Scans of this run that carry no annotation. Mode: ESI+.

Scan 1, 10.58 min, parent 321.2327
67.0539 | 30 / 69.0687 | 32 / 79.0519 | 36 / 81.0698 | 78 / 83.0859 | 27 / 91.0551 | 29 / 93.0701 | 70 / 95.0854 | 88 / 97.1003 | 20 / 105.0698 | 39 / 107.0866 | 70 / 109.1008 | 100 / 119.0856 | 46 / 121.1003 | 67 / 123.0783 | 15 / 123.1184 | 46 / 131.0852 | 27 / 133.1028 | 55 / 135.0804 | 17 / 135.1161 | 55 / 137.0929 | 15 / 137.1299 | 19 / 145.1006 | 29 / 147.1144 | 68 / 149.1328 | 54 / 159.1136 | 41 / 161.1314 | 56 / 163.1425 | 30 / 173.1315 | 21 / 175.1495 | 22 / 187.1425 | 28 / 201.1632 | 41 / 219.1709 | 14 / 257.2299 | 23 / 275.2365 | 18 / 285.2145 | 18

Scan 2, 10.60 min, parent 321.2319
67.0544 | 27 / 69.0699 | 37 / 79.0527 | 24 / 81.0693 | 84 / 83.0847 | 26 / 91.0534 | 22 / 93.0703 | 58 / 95.0856 | 100 / 97.1012 | 14 / 105.0696 | 33 / 107.0845 | 72 / 109.1005 | 80 / 119.0848 | 46 / 121.1002 | 71 / 123.1179 | 44 / 131.0847 | 21 / 133.0998 | 60 / 135.1173 | 63 / 137.0967 | 13 / 137.1326 | 18 / 145.1028 | 29 / 147.1151 | 61 / 149.0951 | 14 / 149.1308 | 43 / 159.1162 | 28 / 161.1317 | 49 / 163.1080 | 13 / 163.1460 | 25 / 173.1304 | 26 / 175.1480 | 40 / 187.1472 | 37 / 189.1607 | 16 / 201.1637 | 40 / 257.2250 | 36 / 275.2344 | 27 / 285.2128 | 14

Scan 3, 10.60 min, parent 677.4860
257.2242 | 11 / 275.2346 | 25 / 276.2415 | 5 / 285.2169 | 7 / 303.2312 | 80 / 304.2353 | 17 / 305.2423 | 4 / 321.2412 | 100 / 322.2446 | 23 / 323.2504 | 5

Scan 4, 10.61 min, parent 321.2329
67.0538 | 17 / 69.0698 | 25 / 79.0535 | 25 / 81.0690 | 68 / 83.0848 | 22 / 91.0542 | 21 / 93.0694 | 49 / 95.0855 | 100 / 97.1011 | 14 / 105.0685 | 32 / 107.0846 | 67 / 109.0633 | 12 / 109.1005 | 89 / 119.0847 | 46 / 121.0994 | 60 / 123.1160 | 32 / 131.0845 | 19 / 133.1009 | 38 / 135.1150 | 68 / 137.0939 | 13 / 145.1000 | 37 / 147.1167 | 31 / 149.1319 | 38 / 159.1162 | 27 / 161.0941 | 11 / 161.1308 | 39 / 163.1464 | 30 / 173.1299 | 25 / 175.1489 | 22 / 187.1461 | 23 / 189.1624 | 12 / 201.1620 | 23 / 219.1698 | 10 / 257.2271 | 30 / 275.2353 | 22 / 285.2180 | 10

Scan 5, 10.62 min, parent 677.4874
257.2262 | 12 / 258.2258 | 3 / 275.2359 | 21 / 276.2368 | 4 / 285.2209 | 6 / 303.2307 | 80 / 304.2344 | 17 / 305.2446 | 7 / 321.2419 | 100 / 322.2461 | 23 / 323.2521 | 10

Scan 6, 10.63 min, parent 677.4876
257.2251 | 10 / 258.2281 | 3 / 275.2346 | 22 / 276.2392 | 4 / 285.2202 | 6 / 303.2306 | 70 / 304.2331 | 17 / 305.2443 | 10 / 321.2415 | 100 / 322.2448 | 21 / 323.2552 | 15

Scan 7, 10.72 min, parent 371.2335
81.0689 | 17 / 93.0701 | 20 / 95.0858 | 57 / 99.0782 | 9 / 107.0834 | 11 / 109.1013 | 10 / 111.0812 | 9 / 133.0927 | 10 / 135.1149 | 50 / 136.1182 | 11 / 137.0956 | 10 / 147.1136 | 9 / 149.1304 | 88 / 150.1333 | 13 / 159.1119 | 21 / 161.1380 | 9 / 167.1438 | 9 / 177.1257 | 48 / 179.1001 | 9 / 185.1362 | 9 / 193.1250 | 12 / 195.1374 | 100 / 196.1394 | 16 / 213.1448 | 54 / 219.1360 | 10 / 265.1891 | 11 / 273.2199 | 19 / 283.1994 | 13 / 289.2134 | 18 / 299.1989 | 43 / 300.2060 | 14 / 301.2115 | 63 / 302.2126 | 9 / 307.2238 | 10 / 317.2092 | 16 / 319.2278 | 20

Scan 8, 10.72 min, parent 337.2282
69.0696 | 16 / 81.0695 | 34 / 93.0701 | 29 / 95.0848 | 63 / 105.0703 | 18 / 107.0849 | 52 / 109.1009 | 40 / 119.0857 | 19 / 121.1009 | 41 / 123.1173 | 20 / 125.0979 | 19 / 133.1004 | 29 / 135.1168 | 34 / 137.0950 | 20 / 145.0998 | 22 / 147.1144 | 36 / 149.0942 | 26 / 149.1310 | 40 / 159.1147 | 47 / 161.1294 | 26 / 163.1114 | 20 / 163.1469 | 18 / 171.1151 | 16 / 173.1328 | 17 / 175.1453 | 16 / 177.1291 | 16 / 185.1321 | 17 / 199.1483 | 24 / 255.2082 | 62 / 265.1977 | 18 / 273.2216 | 53 / 283.2041 | 37 / 291.2290 | 16 / 301.2146 | 100 / 302.2190 | 27 / 319.2245 | 29

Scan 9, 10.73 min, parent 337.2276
69.0689 | 15 / 81.0694 | 35 / 93.0696 | 31 / 95.0852 | 78 / 105.0688 | 15 / 107.0851 | 54 / 109.1015 | 43 / 111.0813 | 15 / 119.0868 | 31 / 121.1002 | 40 / 123.1145 | 21 / 125.0945 | 15 / 133.1011 | 28 / 135.0821 | 17 / 135.1153 | 36 / 137.0960 | 23 / 145.0998 | 20 / 147.1150 | 44 / 149.0956 | 27 / 149.1331 | 48 / 159.1147 | 55 / 161.1320 | 23 / 163.1441 | 18 / 171.1160 | 17 / 173.1299 | 15 / 175.1430 | 20 / 177.1247 | 21 / 185.1339 | 22 / 199.1484 | 24 / 255.2107 | 49 / 265.1949 | 20 / 273.2210 | 41 / 283.2055 | 38 / 301.2130 | 100 / 302.2154 | 23 / 319.2250 | 26

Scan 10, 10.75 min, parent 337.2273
67.0529 | 21 / 81.0691 | 55 / 83.0849 | 18 / 93.0702 | 29 / 95.0845 | 92 / 105.0715 | 15 / 107.0849 | 40 / 109.1007 | 47 / 119.0854 | 31 / 121.1005 | 47 / 123.0807 | 14 / 123.1148 | 18 / 125.0940 | 17 / 131.0868 | 14 / 133.0998 | 33 / 135.1166 | 53 / 137.0963 | 17 / 145.1001 | 15 / 147.1170 | 26 / 149.0970 | 22 / 149.1310 | 46 / 159.1158 | 51 / 161.1289 | 26 / 165.1282 | 18 / 175.1440 | 22 / 177.1289 | 19 / 185.1289 | 15 / 199.1474 | 21 / 201.1625 | 17 / 213.1611 | 17 / 255.2098 | 60 / 273.2214 | 45 / 283.2051 | 39 / 301.2139 | 100 / 302.2195 | 22 / 319.2266 | 24

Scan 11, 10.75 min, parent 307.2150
67.0559 | 22 / 69.0688 | 26 / 79.0547 | 9 / 81.0693 | 72 / 82.0781 | 10 / 83.0824 | 22 / 91.0548 | 11 / 93.0690 | 50 / 95.0848 | 100 / 96.0884 | 19 / 97.1021 | 12 / 98.1140 | 9 / 105.0684 | 24 / 107.0853 | 56 / 109.1014 | 83 / 117.0690 | 13 / 119.0846 | 26 / 121.0998 | 57 / 122.1042 | 10 / 123.0747 | 10 / 123.1150 | 25 / 131.0834 | 11 / 133.1007 | 20 / 135.1168 | 29 / 136.1203 | 9 / 147.1178 | 23 / 149.0909 | 16 / 149.1322 | 19 / 150.1357 | 10 / 159.1151 | 15 / 161.1316 | 15 / 163.1482 | 13 / 175.1487 | 12 / 189.1617 | 8 / 270.2272 | 11 / 305.2469 | 11

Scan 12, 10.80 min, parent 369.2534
67.0538 | 21 / 69.0689 | 28 / 81.0682 | 46 / 83.0872 | 23 / 93.0690 | 31 / 95.0839 | 100 / 97.1007 | 29 / 105.0695 | 17 / 107.0845 | 28 / 109.0989 | 29 / 111.0831 | 16 / 113.0929 | 14 / 119.0845 | 27 / 121.1007 | 46 / 123.1174 | 24 / 133.1010 | 17 / 135.1139 | 58 / 145.1003 | 19 / 147.1177 | 17 / 149.1322 | 42 / 159.1190 | 26 / 161.1324 | 37 / 163.1091 | 15 / 163.1422 | 16 / 165.1265 | 14 / 175.1439 | 20 / 177.1262 | 22 / 195.1372 | 36 / 199.1477 | 14 / 201.1200 | 14 / 213.1494 | 21 / 235.1660 | 19 / 273.2221 | 21 / 291.2294 | 48 / 299.1996 | 30 / 301.2119 | 32

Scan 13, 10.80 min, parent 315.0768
69.0665 | 8 / 81.0702 | 13 / 91.0606 | 7 / 93.0769 | 11 / 95.0891 | 8 / 99.0771 | 7 / 105.0702 | 8 / 107.0451 | 8 / 117.0665 | 7 / 119.0940 | 6 / 121.1003 | 9 / 131.0873 | 10 / 136.0103 | 9 / 145.1000 | 10 / 147.0855 | 12 / 149.0868 | 9 / 161.1317 | 6 / 175.1116 | 8 / 177.0895 | 6 / 187.1453 | 11 / 189.0935 | 8 / 191.1587 | 7 / 199.1284 | 6 / 221.1313 | 8 / 229.1962 | 7 / 239.1395 | 7 / 253.2067 | 7 / 254.0594 | 43 / 255.0579 | 12 / 271.2031 | 11 / 282.0543 | 100 / 283.0599 | 22 / 299.1973 | 7 / 300.0619 | 52 / 300.1114 | 18 / 301.0626 | 14

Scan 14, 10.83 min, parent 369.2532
69.0685 | 17 / 81.0693 | 36 / 83.0844 | 19 / 91.0537 | 12 / 93.0677 | 36 / 95.0843 | 100 / 97.0980 | 12 / 105.0686 | 18 / 107.0864 | 32 / 109.1012 | 21 / 111.0810 | 13 / 119.0852 | 17 / 120.0899 | 11 / 121.0996 | 50 / 123.1165 | 19 / 133.1005 | 13 / 135.1152 | 63 / 147.1183 | 20 / 149.1304 | 91 / 159.1159 | 24 / 161.1324 | 26 / 163.1139 | 15 / 163.1430 | 15 / 173.1275 | 12 / 177.1289 | 26 / 185.1344 | 13 / 195.1376 | 72 / 199.1490 | 17 / 213.1470 | 41 / 255.2100 | 15 / 273.2198 | 14 / 289.2114 | 12 / 291.2265 | 29 / 299.2008 | 35 / 301.2125 | 15 / 317.1989 | 12

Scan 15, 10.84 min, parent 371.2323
67.0532 | 8 / 69.0685 | 10 / 81.0688 | 29 / 93.0692 | 17 / 95.0852 | 43 / 97.0634 | 16 / 107.0850 | 14 / 109.1005 | 12 / 111.0759 | 11 / 119.0880 | 10 / 121.1017 | 20 / 131.0849 | 7 / 133.0997 | 15 / 135.1150 | 50 / 147.1147 | 11 / 149.1329 | 100 / 150.1351 | 12 / 151.1078 | 8 / 159.1155 | 24 / 161.1305 | 12 / 177.1258 | 40 / 178.1289 | 10 / 195.1361 | 98 / 196.1375 | 13 / 205.1197 | 10 / 213.1459 | 63 / 214.1483 | 9 / 231.1359 | 7 / 245.1480 | 7 / 271.1997 | 9 / 287.1945 | 13 / 299.1983 | 52 / 300.2100 | 9 / 301.2107 | 11 / 307.2238 | 8 / 317.2104 | 15

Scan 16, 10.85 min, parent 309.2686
67.0549 | 21 / 69.0687 | 29 / 79.0548 | 11 / 81.0697 | 69 / 82.0721 | 9 / 83.0853 | 16 / 91.0511 | 11 / 93.0698 | 59 / 95.0847 | 100 / 96.0870 | 9 / 97.0643 | 8 / 97.1000 | 13 / 105.0686 | 13 / 107.0838 | 31 / 109.0995 | 84 / 110.1045 | 12 / 111.1165 | 10 / 119.0841 | 11 / 121.1012 | 39 / 122.1031 | 12 / 123.1160 | 32 / 133.0973 | 15 / 135.1148 | 49 / 136.1207 | 6 / 137.1311 | 16 / 139.1071 | 7 / 147.1161 | 14 / 148.1328 | 6 / 149.1291 | 39 / 161.1301 | 6 / 163.1525 | 15 / 203.1791 | 8 / 217.1977 | 6 / 273.2588 | 9 / 291.2686 | 6 / 309.2699 | 7

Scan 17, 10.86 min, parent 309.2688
67.0548 | 27 / 69.0705 | 32 / 79.0547 | 17 / 81.0690 | 100 / 82.0722 | 5 / 83.0504 | 7 / 83.0845 | 21 / 91.0537 | 7 / 93.0691 | 35 / 94.0724 | 6 / 95.0852 | 99 / 96.0884 | 12 / 97.1003 | 20 / 105.0682 | 8 / 107.0840 | 43 / 109.1005 | 83 / 110.1029 | 8 / 111.1157 | 6 / 119.0853 | 9 / 121.0994 | 55 / 123.1150 | 40 / 124.1190 | 6 / 133.1021 | 17 / 135.1162 | 39 / 137.1317 | 11 / 147.1153 | 24 / 149.1326 | 28 / 151.1483 | 7 / 161.1312 | 7 / 163.1468 | 12 / 175.1465 | 7 / 177.1626 | 11 / 189.1616 | 6 / 217.1884 | 9 / 273.2530 | 9 / 291.2730 | 5

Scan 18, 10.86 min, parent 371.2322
67.0517 | 9 / 69.0691 | 8 / 81.0704 | 14 / 83.0477 | 7 / 93.0690 | 24 / 95.0861 | 55 / 97.0638 | 11 / 99.0775 | 13 / 105.0699 | 6 / 107.0844 | 11 / 109.1017 | 14 / 111.0787 | 9 / 119.0867 | 6 / 121.0990 | 8 / 133.1018 | 17 / 135.1154 | 43 / 149.1302 | 100 / 150.1329 | 8 / 153.0872 | 6 / 159.1149 | 13 / 161.1306 | 7 / 167.1414 | 7 / 177.1259 | 47 / 189.1249 | 8 / 195.1382 | 79 / 196.1428 | 9 / 213.1447 | 57 / 214.1509 | 12 / 273.2192 | 7 / 281.1871 | 6 / 287.2012 | 9 / 289.2079 | 7 / 299.1999 | 44 / 300.2096 | 12 / 307.2206 | 7 / 317.2136 | 10

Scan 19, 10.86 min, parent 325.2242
67.0540 | 22 / 69.0685 | 20 / 81.0704 | 62 / 82.0733 | 14 / 83.0829 | 19 / 85.0658 | 10 / 93.0684 | 53 / 95.0854 | 100 / 97.0963 | 9 / 99.0801 | 15 / 105.0739 | 14 / 107.0855 | 44 / 109.0634 | 10 / 109.1009 | 52 / 113.0958 | 23 / 119.0838 | 15 / 121.0983 | 44 / 122.1055 | 22 / 123.0798 | 12 / 123.1163 | 25 / 133.0991 | 30 / 135.1187 | 21 / 136.1210 | 12 / 137.0938 | 16 / 137.1323 | 11 / 147.1170 | 24 / 149.0914 | 9 / 149.1324 | 45 / 157.0954 | 11 / 161.1335 | 14 / 163.1066 | 10 / 163.1435 | 25 / 221.1859 | 10 / 231.1702 | 11 / 259.2372 | 17 / 305.2452 | 23

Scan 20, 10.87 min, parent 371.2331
67.0558 | 8 / 71.0484 | 8 / 79.0523 | 10 / 81.0689 | 20 / 93.0702 | 25 / 95.0859 | 52 / 97.0643 | 12 / 99.0809 | 8 / 105.0717 | 11 / 107.0859 | 11 / 109.1011 | 12 / 111.0778 | 9 / 119.0826 | 10 / 121.1044 | 8 / 123.0782 | 7 / 123.1157 | 8 / 133.0992 | 12 / 135.1175 | 44 / 147.1158 | 17 / 149.1316 | 100 / 150.1355 | 14 / 151.1112 | 12 / 159.1162 | 20 / 177.1276 | 44 / 193.1219 | 7 / 195.1374 | 97 / 196.1373 | 13 / 213.1468 | 54 / 214.1404 | 11 / 231.1335 | 10 / 271.2018 | 10 / 281.1831 | 11 / 289.2152 | 7 / 299.1994 | 50 / 300.2053 | 14 / 317.2093 | 12

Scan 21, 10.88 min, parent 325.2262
67.0537 | 33 / 69.0690 | 22 / 79.0532 | 25 / 81.0702 | 71 / 83.0875 | 26 / 93.0702 | 40 / 95.0848 | 100 / 96.0878 | 15 / 97.1023 | 13 / 105.0672 | 23 / 107.0839 | 47 / 109.1021 | 84 / 110.1086 | 16 / 111.0796 | 14 / 113.0933 | 22 / 119.0851 | 33 / 121.1015 | 71 / 123.1143 | 37 / 131.0909 | 23 / 133.1006 | 28 / 135.1190 | 34 / 136.1203 | 20 / 137.1310 | 23 / 145.0991 | 18 / 147.1130 | 41 / 149.1338 | 23 / 159.1168 | 23 / 161.1317 | 27 / 163.1441 | 17 / 164.1502 | 14 / 173.1302 | 17 / 175.1462 | 18 / 185.1341 | 15 / 189.1616 | 15 / 259.2419 | 18 / 287.2315 | 14

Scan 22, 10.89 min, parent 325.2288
67.0552 | 11 / 69.0689 | 24 / 79.0529 | 10 / 81.0693 | 71 / 83.0469 | 10 / 83.0848 | 26 / 91.0519 | 13 / 93.0683 | 47 / 95.0851 | 100 / 96.0889 | 17 / 99.0810 | 12 / 105.0677 | 21 / 107.0841 | 48 / 109.1001 | 72 / 113.0974 | 17 / 119.0837 | 29 / 121.1007 | 39 / 123.1150 | 35 / 133.0997 | 31 / 135.1162 | 37 / 147.1169 | 25 / 149.0952 | 12 / 149.1320 | 33 / 150.1320 | 11 / 151.1140 | 12 / 157.0981 | 10 / 159.1173 | 13 / 161.1351 | 16 / 163.1120 | 13 / 163.1466 | 21 / 173.1276 | 13 / 175.1460 | 11 / 203.1766 | 11 / 213.1608 | 11 / 287.2320 | 16 / 305.2560 | 13

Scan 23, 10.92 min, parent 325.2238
67.0548 | 20 / 69.0696 | 24 / 79.0537 | 11 / 81.0686 | 65 / 83.0840 | 17 / 93.0701 | 33 / 95.0850 | 100 / 96.0868 | 16 / 97.1014 | 8 / 105.0673 | 13 / 107.0861 | 45 / 109.1006 | 70 / 110.1041 | 10 / 111.0804 | 9 / 111.1171 | 9 / 119.0859 | 18 / 121.1001 | 41 / 123.1156 | 30 / 133.1020 | 22 / 135.1163 | 32 / 136.1169 | 8 / 137.1318 | 12 / 145.1012 | 10 / 147.1159 | 18 / 149.1298 | 24 / 151.1092 | 13 / 161.1306 | 13 / 163.1461 | 12 / 173.1326 | 10 / 175.1454 | 13 / 189.1600 | 10 / 203.1434 | 10 / 259.2370 | 9 / 277.2513 | 9 / 305.2496 | 19 / 306.2430 | 14

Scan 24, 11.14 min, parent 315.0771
79.0523 | 13 / 95.0523 | 12 / 95.0855 | 13 / 105.0698 | 15 / 107.0870 | 14 / 109.0973 | 12 / 119.0870 | 34 / 131.0831 | 11 / 143.0924 | 10 / 145.0620 | 11 / 145.0983 | 16 / 153.0930 | 13 / 157.1056 | 15 / 159.0804 | 14 / 159.1173 | 22 / 168.0025 | 11 / 179.1690 | 10 / 213.1244 | 14 / 219.1308 | 12 / 272.0700 | 14 / 297.1825 | 22 / 300.0648 | 100 / 301.0567 | 13

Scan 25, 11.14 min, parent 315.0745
79.0511 | 15 / 81.0719 | 12 / 91.0543 | 10 / 93.0671 | 20 / 95.0495 | 12 / 95.0837 | 25 / 105.0686 | 19 / 107.0476 | 14 / 107.0843 | 13 / 109.1044 | 13 / 119.0812 | 20 / 122.1164 | 11 / 145.0612 | 12 / 145.1039 | 17 / 153.0323 | 14 / 159.1145 | 11 / 161.1413 | 10 / 171.1093 | 22 / 171.1410 | 11 / 185.0970 | 11 / 191.1728 | 10 / 195.1077 | 10 / 197.1360 | 20 / 227.1411 | 12 / 256.1371 | 10 / 257.1605 | 14 / 259.1375 | 10 / 269.1803 | 16 / 271.2005 | 12 / 277.1472 | 10 / 282.0545 | 11 / 286.0756 | 16 / 295.1710 | 10 / 297.1893 | 20 / 300.0676 | 100 / 301.0533 | 19

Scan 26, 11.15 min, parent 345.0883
62.0866 | 19 / 95.0509 | 36 / 95.0839 | 37 / 107.0984 | 17 / 149.1350 | 21 / 284.0681 | 36 / 311.1672 | 36 / 312.0577 | 77 / 313.0683 | 34 / 330.0754 | 100 / 331.0739 | 18

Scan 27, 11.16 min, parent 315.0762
81.0667 | 22 / 91.0566 | 13 / 93.0685 | 24 / 95.0850 | 27 / 105.0263 | 13 / 105.0678 | 20 / 106.0377 | 13 / 107.0827 | 19 / 109.0995 | 21 / 119.0823 | 14 / 121.1076 | 19 / 131.0875 | 19 / 143.1386 | 14 / 145.0865 | 17 / 151.1172 | 13 / 157.0256 | 13 / 173.0866 | 15 / 185.1322 | 12 / 195.1173 | 15 / 199.1132 | 12 / 253.1997 | 14 / 253.3026 | 14 / 269.1924 | 13 / 269.2370 | 14 / 272.0770 | 16 / 297.2005 | 16 / 299.2012 | 13 / 300.0620 | 100 / 301.0715 | 21

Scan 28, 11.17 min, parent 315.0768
69.0501 | 18 / 69.0688 | 26 / 81.0676 | 26 / 91.0521 | 13 / 93.0659 | 21 / 95.0835 | 13 / 105.0653 | 22 / 117.0700 | 13 / 119.0826 | 23 / 121.1019 | 20 / 123.1152 | 23 / 129.1253 | 23 / 131.0850 | 16 / 145.0666 | 19 / 145.1008 | 48 / 147.1169 | 21 / 149.0883 | 17 / 163.1248 | 13 / 171.0750 | 13 / 171.1227 | 22 / 174.1427 | 15 / 179.1109 | 15 / 185.1537 | 20 / 201.1211 | 23 / 241.1847 | 13 / 269.2223 | 15 / 271.2445 | 15 / 272.0605 | 23 / 299.1982 | 14 / 300.0605 | 100 / 301.0560 | 30

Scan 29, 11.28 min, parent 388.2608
82.0767 | 8 / 95.0254 | 8 / 95.0854 | 12 / 97.0632 | 8 / 99.0809 | 12 / 107.0837 | 14 / 109.0649 | 9 / 109.1006 | 11 / 133.0959 | 6 / 135.1152 | 28 / 139.0753 | 8 / 147.1143 | 10 / 149.1339 | 31 / 159.1117 | 13 / 175.1486 | 9 / 177.1272 | 10 / 191.1061 | 12 / 195.1387 | 71 / 196.1355 | 14 / 209.1409 | 9 / 213.1447 | 66 / 214.1496 | 9 / 227.1403 | 10 / 245.1444 | 13 / 271.2060 | 14 / 281.2632 | 8 / 289.2143 | 25 / 290.2189 | 14 / 299.1996 | 100 / 300.2050 | 23 / 301.2130 | 8 / 307.2222 | 9 / 317.2076 | 52 / 318.2157 | 10 / 319.2124 | 9 / 335.2173 | 12

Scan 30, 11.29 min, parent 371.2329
81.0698 | 22 / 95.0862 | 51 / 99.0810 | 11 / 107.0846 | 15 / 109.1006 | 26 / 119.0843 | 13 / 121.0969 | 19 / 125.0959 | 10 / 133.0977 | 11 / 135.1150 | 35 / 145.0982 | 16 / 149.1308 | 74 / 150.1377 | 13 / 159.1150 | 25 / 163.1110 | 13 / 173.1287 | 13 / 177.1254 | 30 / 191.1031 | 17 / 191.1380 | 14 / 193.1246 | 12 / 195.1371 | 74 / 199.1401 | 12 / 205.1239 | 14 / 213.1455 | 49 / 215.1412 | 11 / 227.1398 | 33 / 239.1839 | 10 / 245.1541 | 14 / 271.2022 | 12 / 275.1967 | 10 / 281.1896 | 17 / 289.2112 | 23 / 290.2266 | 11 / 299.2013 | 100 / 300.1979 | 21 / 317.2086 | 26

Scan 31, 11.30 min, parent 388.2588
81.0698 | 9 / 93.0697 | 9 / 95.0841 | 20 / 99.0785 | 10 / 133.0984 | 8 / 135.1173 | 26 / 137.0974 | 8 / 147.1154 | 6 / 149.1348 | 33 / 150.1332 | 8 / 159.1182 | 9 / 177.1275 | 19 / 191.1072 | 10 / 195.1375 | 69 / 199.1471 | 9 / 213.1485 | 72 / 214.1524 | 12 / 219.1324 | 6 / 227.1432 | 10 / 235.1691 | 7 / 239.1725 | 8 / 245.1528 | 16 / 253.2008 | 7 / 271.2085 | 8 / 281.1870 | 19 / 289.2133 | 35 / 290.2348 | 8 / 299.1986 | 100 / 300.2095 | 16 / 301.2081 | 11 / 307.2324 | 17 / 308.2300 | 9 / 317.2086 | 59 / 318.2080 | 22 / 335.2250 | 19 / 353.2341 | 8

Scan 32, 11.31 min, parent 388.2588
95.0868 | 20 / 99.0785 | 14 / 109.0981 | 8 / 111.0801 | 6 / 119.0844 | 7 / 135.1161 | 16 / 149.1318 | 45 / 150.1325 | 7 / 159.1159 | 10 / 177.1268 | 21 / 191.1044 | 12 / 195.1383 | 40 / 196.1437 | 11 / 201.1309 | 7 / 205.1250 | 7 / 213.1484 | 69 / 214.1533 | 13 / 219.1349 | 11 / 227.1447 | 7 / 245.1580 | 10 / 253.1979 | 11 / 257.1911 | 6 / 271.2008 | 12 / 272.2079 | 6 / 275.2104 | 7 / 281.1864 | 16 / 289.2130 | 41 / 290.2160 | 8 / 291.2262 | 8 / 299.1994 | 100 / 300.2035 | 23 / 307.2219 | 15 / 317.2058 | 56 / 318.2136 | 12 / 318.2531 | 14 / 335.2184 | 20

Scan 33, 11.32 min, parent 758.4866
317.2131 | 3 / 352.2214 | 4 / 353.2307 | 31 / 354.2297 | 11 / 369.2044 | 3 / 371.2408 | 100 / 372.2502 | 21 / 373.2379 | 5 / 383.2615 | 3 / 388.2662 | 39 / 389.2762 | 12

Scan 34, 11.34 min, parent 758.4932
195.1393 | 3 / 317.2117 | 3 / 353.2290 | 33 / 354.2322 | 13 / 355.2505 | 4 / 371.2411 | 100 / 372.2455 | 26 / 373.2456 | 4 / 388.2698 | 69 / 389.2689 | 10

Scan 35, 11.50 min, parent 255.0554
69.0669 | 24 / 85.0314 | 24 / 91.0587 | 24 / 93.0616 | 29 / 103.0509 | 61 / 147.0532 | 32 / 153.0207 | 100 / 154.0522 | 22 / 180.1499 | 26 / 187.0851 | 22 / 209.0762 | 24

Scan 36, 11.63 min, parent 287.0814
93.0688 | 11 / 95.0821 | 12 / 107.0871 | 14 / 119.0504 | 7 / 121.1010 | 5 / 123.0547 | 6 / 133.0978 | 6 / 135.1293 | 6 / 145.1100 | 5 / 147.0434 | 75 / 147.1198 | 5 / 148.0504 | 12 / 159.1142 | 6 / 161.1343 | 8 / 167.0337 | 100 / 168.0336 | 8 / 171.1461 | 7 / 213.1457 | 5 / 213.1722 | 6 / 241.1969 | 7 / 285.0752 | 24

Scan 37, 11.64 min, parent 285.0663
91.0550 | 7 / 105.0725 | 7 / 107.0854 | 10 / 109.0568 | 5 / 109.0947 | 5 / 119.0506 | 7 / 145.1053 | 8 / 147.0413 | 54 / 147.1146 | 6 / 159.1166 | 11 / 167.0339 | 100 / 171.1263 | 9 / 242.0545 | 29 / 243.0650 | 7 / 270.0557 | 30 / 271.0511 | 7

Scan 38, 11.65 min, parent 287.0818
79.0531 | 5 / 81.0695 | 4 / 93.0709 | 4 / 95.0843 | 4 / 105.0699 | 5 / 107.0862 | 8 / 109.0997 | 5 / 117.0712 | 4 / 119.0547 | 5 / 119.0801 | 6 / 120.0858 | 4 / 131.0850 | 4 / 133.1022 | 7 / 135.1140 | 7 / 145.0988 | 5 / 145.1409 | 5 / 147.0428 | 75 / 147.1216 | 5 / 148.0432 | 10 / 159.1149 | 8 / 163.1373 | 5 / 167.0321 | 100 / 168.0355 | 11 / 185.1217 | 5 / 211.1461 | 4 / 213.1565 | 4 / 242.0560 | 12 / 251.1609 | 5 / 270.0489 | 24 / 271.0618 | 6 / 271.2001 | 5 / 285.0746 | 96

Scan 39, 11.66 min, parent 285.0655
79.0650 | 4 / 107.0858 | 4 / 109.1014 | 6 / 123.1173 | 4 / 133.0661 | 7 / 147.0449 | 28 / 153.0198 | 10 / 167.0345 | 50 / 171.1157 | 4 / 225.1610 | 3 / 242.0571 | 66 / 243.0605 | 10 / 270.0500 | 100 / 271.0509 | 25

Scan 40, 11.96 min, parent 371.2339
81.0705 | 25 / 95.0863 | 32 / 105.0671 | 21 / 107.0489 | 10 / 107.0888 | 16 / 109.0636 | 10 / 109.0995 | 13 / 111.0783 | 14 / 121.1017 | 9 / 125.0961 | 10 / 127.0749 | 9 / 135.1154 | 28 / 143.1021 | 32 / 149.1311 | 48 / 150.1334 | 13 / 159.1177 | 10 / 161.0931 | 9 / 177.1308 | 22 / 178.1254 | 10 / 187.1066 | 10 / 195.1351 | 62 / 196.1436 | 11 / 213.1457 | 46 / 219.1347 | 16 / 231.1303 | 10 / 233.1531 | 11 / 271.2114 | 10 / 273.2193 | 11 / 289.2079 | 10 / 299.2004 | 100 / 300.1993 | 20 / 301.2228 | 30 / 302.2160 | 9 / 317.2143 | 25 / 319.2261 | 22 / 335.2207 | 10

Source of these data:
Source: Eremophila metallicorum
MS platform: micrOTOF-Q II
Preparation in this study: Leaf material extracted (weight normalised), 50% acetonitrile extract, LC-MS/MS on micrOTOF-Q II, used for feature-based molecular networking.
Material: leaf extract
Phylogenetic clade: h12
Setting: eremean
Study: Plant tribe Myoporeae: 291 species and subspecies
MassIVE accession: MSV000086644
